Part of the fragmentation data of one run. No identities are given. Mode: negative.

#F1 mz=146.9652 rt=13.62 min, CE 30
57.974 ... 49
61.987 ... 1000

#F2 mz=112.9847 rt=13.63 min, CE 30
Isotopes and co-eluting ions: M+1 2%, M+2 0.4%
68.995 ... 1000
95.951 ... 49
112.985 ... 33

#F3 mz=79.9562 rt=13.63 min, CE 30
79.956 ... 1000

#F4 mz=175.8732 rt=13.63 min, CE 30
95.916 ... 1000

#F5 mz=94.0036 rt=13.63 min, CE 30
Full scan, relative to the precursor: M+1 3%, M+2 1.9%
63.982 ... 134
66.008 ... 251
79.956 ... 903
94.003 ... 1000

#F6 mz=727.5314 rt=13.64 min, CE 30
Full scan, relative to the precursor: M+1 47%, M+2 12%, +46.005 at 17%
78.958 ... 62
164.934 ... 46
191.985 ... 36
192.798 ... 35
279.233 ... 56
281.250 ... 1000
283.264 ... 35
326.237 ... 35
378.432 ... 40
659.685 ... 57

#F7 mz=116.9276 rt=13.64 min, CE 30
66.009 ... 142
90.009 ... 22
99.925 ... 242
100.925 ... 19
116.928 ... 1000

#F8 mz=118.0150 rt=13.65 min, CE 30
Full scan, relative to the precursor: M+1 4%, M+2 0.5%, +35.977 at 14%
66.009 ... 1000
100.925 ... 74
118.015 ... 791

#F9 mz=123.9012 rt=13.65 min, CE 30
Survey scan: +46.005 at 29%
65.997 ... 48
79.956 ... 112
94.980 ... 132
96.020 ... 177
96.959 ... 91
119.878 ... 24
123.901 ... 1000

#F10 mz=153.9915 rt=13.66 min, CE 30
66.008 ... 75
68.994 ... 40
85.003 ... 737
87.999 ... 1000
96.959 ... 96
103.994 ... 87
122.096 ... 56
127.025 ... 971
153.991 ... 857

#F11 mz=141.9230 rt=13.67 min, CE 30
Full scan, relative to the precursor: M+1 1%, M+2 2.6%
99.925 ... 1000
100.925 ... 67
109.933 ... 96
141.923 ... 84

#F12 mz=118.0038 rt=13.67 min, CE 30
66.009 ... 1000
100.925 ... 70
118.004 ... 153

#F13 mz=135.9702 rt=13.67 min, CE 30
65.013 ... 49
66.009 ... 48
93.020 ... 49
109.941 ... 1000
135.970 ... 166

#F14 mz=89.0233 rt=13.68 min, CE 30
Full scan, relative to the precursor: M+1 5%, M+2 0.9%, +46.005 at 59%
50.921 ... 49
51.254 ... 58
51.389 ... 69
69.345 ... 63
89.023 ... 1000

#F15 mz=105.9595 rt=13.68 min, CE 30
65.013 ... 42
69.774 ... 23
92.627 ... 141
105.959 ... 1000

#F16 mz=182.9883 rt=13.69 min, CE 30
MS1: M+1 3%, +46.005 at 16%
68.995 ... 611
112.985 ... 1000

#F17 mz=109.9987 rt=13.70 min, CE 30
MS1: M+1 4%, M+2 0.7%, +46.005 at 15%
66.009 ... 28
82.057 ... 18
99.925 ... 44
109.999 ... 1000

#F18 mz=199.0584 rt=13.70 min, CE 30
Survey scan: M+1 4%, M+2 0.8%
61.987 ... 1000

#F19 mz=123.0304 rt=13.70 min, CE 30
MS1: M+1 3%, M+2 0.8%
79.956 ... 161
81.073 ... 43
94.980 ... 80
96.019 ... 1000

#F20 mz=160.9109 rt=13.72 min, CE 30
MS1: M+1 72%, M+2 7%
66.009 ... 350
90.009 ... 128
115.920 ... 1000
116.920 ... 103
116.928 ... 134
117.918 ... 119
118.015 ... 503
123.901 ... 150
125.899 ... 305
160.911 ... 700

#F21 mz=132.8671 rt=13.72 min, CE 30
65.997 ... 24
68.995 ... 562
77.013 ... 23
90.009 ... 25
106.004 ... 51
112.985 ... 180
115.003 ... 28
115.920 ... 350
127.106 ... 23
132.867 ... 1000

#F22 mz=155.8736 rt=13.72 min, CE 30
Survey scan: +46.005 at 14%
57.974 ... 1000
66.008 ... 42
77.006 ... 203
80.964 ... 305
85.003 ... 282
93.001 ... 38
108.990 ... 66
113.925 ... 134
136.980 ... 30
155.874 ... 832

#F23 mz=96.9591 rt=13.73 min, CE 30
79.956 ... 70
96.959 ... 1000

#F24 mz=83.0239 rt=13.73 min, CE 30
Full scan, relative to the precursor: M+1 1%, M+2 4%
66.036 ... 24
66.958 ... 37
69.990 ... 24
83.024 ... 1000

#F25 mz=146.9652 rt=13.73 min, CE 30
57.975 ... 63
61.987 ... 1000

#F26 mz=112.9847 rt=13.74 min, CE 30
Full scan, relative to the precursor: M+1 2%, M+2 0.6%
68.995 ... 1000
95.951 ... 53

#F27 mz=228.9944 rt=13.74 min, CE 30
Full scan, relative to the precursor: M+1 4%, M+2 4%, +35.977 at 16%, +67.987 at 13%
61.987 ... 186
68.995 ... 212
69.993 ... 183
112.985 ... 1000
164.943 ... 358

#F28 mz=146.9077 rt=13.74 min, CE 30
57.974 ... 54
61.987 ... 1000
146.908 ... 37

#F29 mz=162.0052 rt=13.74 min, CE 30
61.987 ... 184
66.009 ... 476
115.920 ... 1000
116.920 ... 97
118.015 ... 746
118.992 ... 64

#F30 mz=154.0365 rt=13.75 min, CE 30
66.009 ... 86
80.964 ... 39
85.003 ... 705
87.999 ... 939
96.959 ... 71
102.029 ... 44
127.025 ... 1000
154.037 ... 63

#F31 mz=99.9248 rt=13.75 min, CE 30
59.183 ... 12
62.678 ... 12
62.835 ... 13
80.995 ... 17
99.925 ... 1000

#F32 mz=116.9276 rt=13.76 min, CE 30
66.009 ... 146
90.009 ... 25
99.925 ... 259
100.925 ... 21
116.928 ... 1000

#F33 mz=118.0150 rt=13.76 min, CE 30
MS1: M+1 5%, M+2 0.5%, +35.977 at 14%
66.009 ... 1000
100.925 ... 89
118.015 ... 716

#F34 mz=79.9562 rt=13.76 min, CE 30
79.956 ... 1000

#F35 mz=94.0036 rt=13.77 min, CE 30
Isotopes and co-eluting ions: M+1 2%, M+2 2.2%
65.997 ... 158
66.009 ... 195
79.956 ... 260
94.004 ... 1000

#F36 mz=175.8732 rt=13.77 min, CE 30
95.916 ... 1000

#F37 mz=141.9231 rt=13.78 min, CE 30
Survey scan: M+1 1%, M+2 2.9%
99.925 ... 1000
100.925 ... 66
109.933 ... 104
141.923 ... 78

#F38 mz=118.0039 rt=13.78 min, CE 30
66.009 ... 1000
100.925 ... 76
118.004 ... 166

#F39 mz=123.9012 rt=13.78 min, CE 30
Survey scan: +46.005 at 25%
65.938 ... 24
65.997 ... 37
79.956 ... 112
94.980 ... 126
96.019 ... 225
96.959 ... 53
105.018 ... 30
106.980 ... 52
118.863 ... 27
123.901 ... 1000

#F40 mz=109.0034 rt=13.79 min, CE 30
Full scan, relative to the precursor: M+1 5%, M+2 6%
65.013 ... 437
81.992 ... 1000
109.003 ... 435

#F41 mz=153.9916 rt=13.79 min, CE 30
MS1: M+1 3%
66.008 ... 94
75.007 ... 34
85.003 ... 737
87.999 ... 1000
96.959 ... 84
127.025 ... 997
153.992 ... 789

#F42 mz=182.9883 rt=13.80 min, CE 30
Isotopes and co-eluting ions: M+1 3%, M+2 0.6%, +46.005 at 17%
68.995 ... 588
112.985 ... 1000

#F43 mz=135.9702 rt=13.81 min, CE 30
65.013 ... 41
66.009 ... 48
93.020 ... 38
109.941 ... 1000
135.970 ... 128

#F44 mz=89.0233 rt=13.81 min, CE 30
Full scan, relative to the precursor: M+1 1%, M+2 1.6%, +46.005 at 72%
57.013 ... 55
69.934 ... 72
71.013 ... 70
84.903 ... 84
89.023 ... 1000

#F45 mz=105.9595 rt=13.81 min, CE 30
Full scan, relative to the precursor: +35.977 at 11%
65.013 ... 143
96.880 ... 33
105.959 ... 1000

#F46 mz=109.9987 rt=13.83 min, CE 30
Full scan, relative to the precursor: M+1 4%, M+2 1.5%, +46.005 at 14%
65.997 ... 19
66.009 ... 28
99.925 ... 40
109.999 ... 1000

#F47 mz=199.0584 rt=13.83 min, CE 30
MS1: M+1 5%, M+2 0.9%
61.987 ... 1000

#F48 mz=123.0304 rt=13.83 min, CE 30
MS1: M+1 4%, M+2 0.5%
64.006 ... 41
65.997 ... 53
70.090 ... 45
77.881 ... 40
79.956 ... 95
80.025 ... 43
96.019 ... 1000
97.028 ... 45

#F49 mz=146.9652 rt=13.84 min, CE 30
57.974 ... 48
61.987 ... 1000

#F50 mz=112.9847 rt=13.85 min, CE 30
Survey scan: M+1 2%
68.995 ... 1000
95.951 ... 63
112.985 ... 38

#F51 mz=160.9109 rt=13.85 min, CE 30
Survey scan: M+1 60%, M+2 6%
66.009 ... 358
90.009 ... 130
115.920 ... 1000
116.920 ... 129
117.918 ... 149
118.015 ... 461
123.902 ... 168
125.899 ... 296
134.047 ... 99
160.911 ... 925

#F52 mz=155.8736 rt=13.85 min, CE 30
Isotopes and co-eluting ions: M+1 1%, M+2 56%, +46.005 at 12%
57.974 ... 1000
77.006 ... 167
79.956 ... 44
80.964 ... 291
85.003 ... 310
93.001 ... 42
96.959 ... 35
108.990 ... 117
113.926 ... 134
155.874 ... 872

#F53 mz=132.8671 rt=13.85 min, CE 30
68.995 ... 555
90.009 ... 48
106.004 ... 51
108.000 ... 23
112.985 ... 168
115.003 ... 39
115.920 ... 377
116.920 ... 24
132.867 ... 1000

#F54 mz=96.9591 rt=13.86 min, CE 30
79.956 ... 49
91.001 ... 6
96.959 ... 1000

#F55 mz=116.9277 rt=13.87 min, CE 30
66.009 ... 125
90.008 ... 32
99.925 ... 267
100.925 ... 30
116.928 ... 1000

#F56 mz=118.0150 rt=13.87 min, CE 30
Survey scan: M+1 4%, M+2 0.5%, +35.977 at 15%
66.009 ... 1000
100.925 ... 67
118.015 ... 727

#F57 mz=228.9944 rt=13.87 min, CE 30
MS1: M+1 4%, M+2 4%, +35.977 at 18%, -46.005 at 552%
61.987 ... 175
68.995 ... 196
90.022 ... 147
112.985 ... 1000
164.943 ... 204
182.988 ... 191
208.012 ... 197

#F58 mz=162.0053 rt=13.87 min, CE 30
61.987 ... 118
66.009 ... 419
115.920 ... 1000
116.920 ... 93
118.015 ... 625
118.992 ... 44
125.899 ... 51

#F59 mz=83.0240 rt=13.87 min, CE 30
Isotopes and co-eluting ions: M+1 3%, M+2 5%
66.958 ... 44
74.890 ... 19
83.024 ... 1000

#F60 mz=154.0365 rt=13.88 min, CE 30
50.009 ... 34
66.008 ... 72
85.003 ... 612
87.999 ... 1000
91.938 ... 41
96.959 ... 64
103.994 ... 64
127.025 ... 907
154.037 ... 81

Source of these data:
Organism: Homo sapiens
Acquired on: Thermo Q Exactive Orbitrap
This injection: material: cultured cells; method: negative mode, reversed phase; strain: T24 bladder cancer cell line; time: 24 h; chromatography: Reversed phase; Acquity UPLC HSS T3 (150 x 2.1mm,1.8um); sample source: T24 cells
Study: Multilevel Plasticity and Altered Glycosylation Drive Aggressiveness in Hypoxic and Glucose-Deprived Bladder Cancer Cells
